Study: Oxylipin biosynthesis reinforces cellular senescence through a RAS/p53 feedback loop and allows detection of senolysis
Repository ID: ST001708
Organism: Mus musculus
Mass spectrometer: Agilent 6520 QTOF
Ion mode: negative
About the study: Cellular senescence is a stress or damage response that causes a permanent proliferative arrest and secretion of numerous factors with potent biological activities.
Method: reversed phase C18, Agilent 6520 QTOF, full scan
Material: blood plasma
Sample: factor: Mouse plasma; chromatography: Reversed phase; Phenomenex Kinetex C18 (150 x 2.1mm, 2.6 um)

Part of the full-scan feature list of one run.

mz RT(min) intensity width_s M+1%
750.390 27.19 1.4e3 27 -
765.576 27.19 1.2e3 7 -
583.385 27.19 1.2e3 6 -
451.438 27.20 2.3e3 21 -
153.054 27.20 2.1e3 27 -
325.300 27.20 1.4e3 10 -
151.075 27.20 1.3e3 23 -
327.227 27.20 1.2e3 15 -
708.634 27.20 1.1e3 12 -
644.576 27.20 1.1e3 14 -
241.214 27.20 8.9e2 4 -
395.366 27.22 1.9e3 18 -
465.425 27.22 1.6e3 11 -
701.556 27.22 1.4e3 9 -
157.050 27.22 1.2e3 8 -
507.439 27.22 1.2e3 8 -
677.578 27.22 9.9e2 8 -
695.512 27.24 1.4e3 12 -
949.691 27.24 1.0e3 7 -
963.696 27.24 8.5e2 7 -
169.156 27.25 1.2e3 17 -
647.612 27.27 1.9e3 11 -
143.067 27.27 1.8e3 14 -
381.335 27.27 1.6e3 6 -
151.110 27.27 1.3e3 14 -
236.003 27.27 9.0e2 15 -
628.519 27.29 1.8e3 15 -
767.566 27.29 1.7e3 15 -
679.549 27.29 1.6e3 22 -
397.327 27.29 1.3e3 12 -
667.496 27.29 1.3e3 4 -
751.565 27.29 1.3e3 12 -
837.621 27.29 1.2e3 5 -
265.150 27.29 1.2e3 9 -
452.094 27.29 1.1e3 12 -
881.638 27.29 1.0e3 13 -
551.444 27.29 7.8e2 6 -
607.503 27.30 1.4e3 13 -
184.176 27.30 1.3e3 6 -
635.506 27.30 1.0e3 12 -
221.152 27.32 2.0e3 23 -
591.505 27.32 1.6e3 10 -
550.515 27.32 7.7e2 8 -
763.615 27.34 1.9e3 16 -
863.625 27.34 1.6e3 12 -
298.280 27.34 1.5e3 30 -
856.578 27.34 1.4e3 18 -
797.587 27.34 1.3e3 7 -
781.569 27.34 1.3e3 8 -
569.385 27.34 1.2e3 9 -
821.592 27.34 1.2e3 12 -
247.120 27.34 1.2e3 14 -
555.403 27.34 1.1e3 12 -
1023.731 27.34 1.0e3 12 -
507.440 27.35 1.4e3 7 -
835.630 27.35 8.7e2 7 -
707.577 27.37 1.2e3 15 -
205.154 27.37 1.1e3 13 -
114.065 27.37 9.4e2 34 -
721.559 27.39 1.4e3 7 -
777.639 27.39 1.4e3 8 -
663.566 27.39 9.2e2 9 -
953.698 27.39 8.3e2 8 -
381.325 27.41 1.4e3 10 -
147.067 27.41 1.2e3 15 -
101.021 27.41 1.1e3 21 -
539.411 27.41 7.9e2 9 -
185.080 27.42 1.6e3 27 -
677.592 27.42 1.2e3 12 -
179.141 27.42 9.6e2 9 -
609.496 27.44 1.9e3 8 -
757.579 27.44 1.7e3 14 -
639.486 27.44 1.5e3 7 -
698.549 27.44 1.5e3 15 -
873.694 27.44 1.4e3 10 -
809.586 27.44 1.3e3 11 -
768.863 27.44 1.3e3 31 -
939.672 27.44 1.2e3 21 -
907.672 27.44 1.2e3 9 -
805.695 27.44 1.1e3 7 -
1081.773 27.44 8.2e2 10 -
493.425 27.46 2.1e3 6 -
409.399 27.46 1.4e3 8 -
723.575 27.46 1.4e3 16 -
691.583 27.46 1.1e3 15 -
167.140 27.46 1.1e3 18 -
439.320 27.46 9.5e2 10 -
395.371 27.47 2.4e3 8 -
174.967 27.47 1.8e3 24 -
650.630 27.47 1.8e3 49 -
167.101 27.47 1.5e3 13 -
121.064 27.47 1.3e3 12 -
644.576 27.47 1.2e3 10 -
107.049 27.47 9.0e2 14 -
879.667 27.47 7.6e2 12 -
695.543 27.49 1.3e3 10 -
780.396 27.49 1.3e3 18 -
772.652 27.49 1.0e3 9 -
829.650 27.49 9.9e2 5 -
841.966 27.49 9.6e2 52 -
607.506 27.51 1.4e3 14 -
125.024 27.51 1.4e3 61 -
514.892 27.51 1.1e3 62 -
169.154 27.51 1.0e3 17 -
171.065 27.52 1.7e3 8 -
737.557 27.52 1.5e3 12 -
225.028 27.52 1.4e3 15 -
285.270 27.54 1.5e3 10 -
953.672 27.54 1.3e3 11 -
967.670 27.54 1.1e3 16 -
323.190 27.54 8.8e2 11 -
859.780 27.54 7.7e2 7 -
153.054 27.56 1.9e3 28 -
1055.923 27.56 1.6e3 17 -
851.642 27.56 1.3e3 24 -
151.108 27.56 1.2e3 15 -
1122.013 27.56 1.1e3 18 -
98.035 27.56 9.5e2 21 -
561.469 27.56 8.3e2 7 -
211.131 27.57 1.9e3 12 -
179.102 27.57 1.7e3 6 -
183.067 27.57 1.5e3 8 -
193.155 27.57 1.2e3 47 -
619.541 27.57 9.2e2 8 -
776.635 27.59 2.0e3 30 -
339.323 27.59 1.9e3 32 -
823.630 27.59 1.7e3 10 -
653.479 27.59 1.6e3 26 -
679.551 27.59 1.6e3 10 -
905.644 27.59 1.5e3 11 -
239.124 27.59 1.3e3 15 -
869.626 27.59 1.2e3 9 -
748.645 27.59 1.1e3 8 -
983.651 27.59 1.1e3 10 -
751.568 27.61 8.8e2 9 -
151.037 27.61 8.3e2 13 -
157.084 27.62 2.3e3 13 -
636.280 27.62 2.1e3 8 -
805.603 27.62 1.2e3 5 -
750.396 27.64 1.8e3 18 -
549.512 27.64 1.8e3 9 -
231.126 27.64 1.5e3 12 -
835.615 27.64 1.3e3 13 -
809.604 27.64 1.3e3 11 -
273.137 27.64 1.1e3 9 -
271.138 27.64 1.0e3 7 -
298.272 27.64 9.8e2 6 -
171.090 27.66 1.8e3 6 -
644.570 27.66 1.4e3 13 -
521.443 27.66 1.2e3 10 -
523.425 27.66 1.1e3 14 -
637.499 27.66 1.1e3 12 -
1005.791 27.66 7.4e2 9 -
133.052 27.67 1.9e3 13 -
605.501 27.67 1.2e3 10 -
853.619 27.69 1.6e3 9 -
839.638 27.69 1.5e3 10 -
523.412 27.69 1.4e3 28 -
875.707 27.69 1.2e3 6 -
921.695 27.69 1.2e3 11 -
213.144 27.71 2.5e3 15 -
607.517 27.71 1.6e3 9 -
919.697 27.71 9.7e2 16 -
821.649 27.71 9.6e2 16 -
772.655 27.71 8.5e2 7 -
811.621 27.71 8.2e2 13 -
93.031 27.73 1.2e3 23 -
819.652 27.73 8.1e2 14 -
795.590 27.74 2.4e3 17 -
807.621 27.74 1.6e3 8 -
539.393 27.74 1.5e3 9 -
733.581 27.74 1.2e3 9 -
828.628 27.74 1.2e3 10 -
853.644 27.74 1.1e3 8 -
141.051 27.76 2.3e3 12 -
197.150 27.76 1.6e3 9 -
771.646 27.76 1.6e3 11 -
609.504 27.76 1.4e3 16 -
157.050 27.78 1.7e3 31 -
325.306 27.78 1.4e3 9 -
709.942 27.78 9.7e2 7 -
755.537 27.79 2.0e3 11 -
1055.935 27.79 1.4e3 6 -
1037.731 27.79 9.7e2 8 -
620.594 27.81 1.3e3 11 -
580.341 27.81 1.2e3 40 -
173.069 27.83 1.3e3 10 -
793.655 27.83 8.7e2 12 -
639.476 27.84 2.1e3 16 -
806.459 27.84 1.4e3 15 -
284.931 27.86 2.4e3 124 -
825.631 27.86 1.9e3 38 -
841.970 27.86 9.1e2 8 -
297.242 27.88 2.4e3 13 -
479.435 27.88 1.8e3 16 -
151.075 27.88 1.6e3 38 -
135.080 27.88 1.0e3 13 -
825.615 27.89 2.3e3 11 -
311.275 27.89 2.3e3 9 -
339.323 27.89 1.8e3 15 -
